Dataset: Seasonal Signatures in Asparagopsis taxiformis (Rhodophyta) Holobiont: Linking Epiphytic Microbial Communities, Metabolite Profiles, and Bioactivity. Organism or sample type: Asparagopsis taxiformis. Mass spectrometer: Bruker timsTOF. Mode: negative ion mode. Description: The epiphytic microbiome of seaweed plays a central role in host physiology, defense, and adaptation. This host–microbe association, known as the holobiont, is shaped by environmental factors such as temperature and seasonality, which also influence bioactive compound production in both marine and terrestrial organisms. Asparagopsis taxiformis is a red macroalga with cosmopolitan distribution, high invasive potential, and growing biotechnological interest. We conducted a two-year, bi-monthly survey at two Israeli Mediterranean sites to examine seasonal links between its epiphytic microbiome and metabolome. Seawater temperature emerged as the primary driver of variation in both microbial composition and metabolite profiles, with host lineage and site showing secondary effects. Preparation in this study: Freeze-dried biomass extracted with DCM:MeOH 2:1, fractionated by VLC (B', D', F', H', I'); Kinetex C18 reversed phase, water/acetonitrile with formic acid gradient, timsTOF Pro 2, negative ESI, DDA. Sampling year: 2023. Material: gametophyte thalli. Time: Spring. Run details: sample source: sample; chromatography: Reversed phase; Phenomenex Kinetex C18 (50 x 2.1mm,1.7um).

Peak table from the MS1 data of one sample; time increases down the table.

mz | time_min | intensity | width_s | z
368.8376 | 11.89 | 1.5e3 | 10 | -
460.8266 | 11.89 | 1.3e3 | 6 | -
354.8606 | 11.93 | 2.2e3 | 22 | -
328.8908 | 11.93 | 1.6e3 | 13 | -
120.9491 | 11.95 | 2.4e3 | 18 | -
652.7911 | 11.98 | 2.0e3 | 29 | -
450.8318 | 11.98 | 1.5e3 | 15 | -
101.9810 | 11.98 | 1.4e3 | 10 | -
564.7936 | 12.00 | 1.5e3 | 15 | -
776.7257 | 12.00 | 1.1e3 | 10 | -
145.9711 | 12.02 | 2.1e3 | 22 | -
240.8716 | 12.04 | 1.4e3 | 7 | -
946.6640 | 12.04 | 1.3e3 | 13 | -
840.7008 | 12.06 | 2.4e3 | 34 | -
160.9498 | 12.06 | 2.3e3 | 49 | -
641.7792 | 12.06 | 2.0e3 | 31 | -
715.7562 | 12.06 | 1.5e3 | 22 | -
771.7449 | 12.09 | 2.9e3 | 22 | -
734.7369 | 12.09 | 2.1e3 | 27 | -
588.7975 | 12.09 | 1.5e3 | 29 | -
116.9608 | 12.09 | 1.4e3 | 44 | -
118.9271 | 12.09 | 1.2e3 | 10 | -
1036.6561 | 12.09 | 1.1e3 | 12 | -
738.7602 | 12.11 | 2.7e3 | 22 | -
381.8741 | 12.11 | 2.0e3 | 47 | -
758.7544 | 12.11 | 1.9e3 | 29 | -
593.8071 | 12.11 | 1.7e3 | 22 | -
534.8178 | 12.11 | 1.6e3 | 27 | -
726.7503 | 12.13 | 2.4e3 | 27 | -
246.9432 | 12.13 | 2.4e3 | 50 | -
428.8558 | 12.13 | 2.2e3 | 37 | -
520.8277 | 12.13 | 1.8e3 | 18 | -
668.7702 | 12.13 | 1.5e3 | 25 | -
654.7877 | 12.13 | 1.5e3 | 15 | -
303.9097 | 12.13 | 1.5e3 | 6 | -
785.7362 | 12.13 | 1.4e3 | 19 | -
314.9015 | 12.13 | 1.4e3 | 16 | -
361.8826 | 12.13 | 1.4e3 | 9 | -
362.8913 | 12.13 | 1.2e3 | 7 | -
714.7586 | 12.13 | 1.1e3 | 15 | -
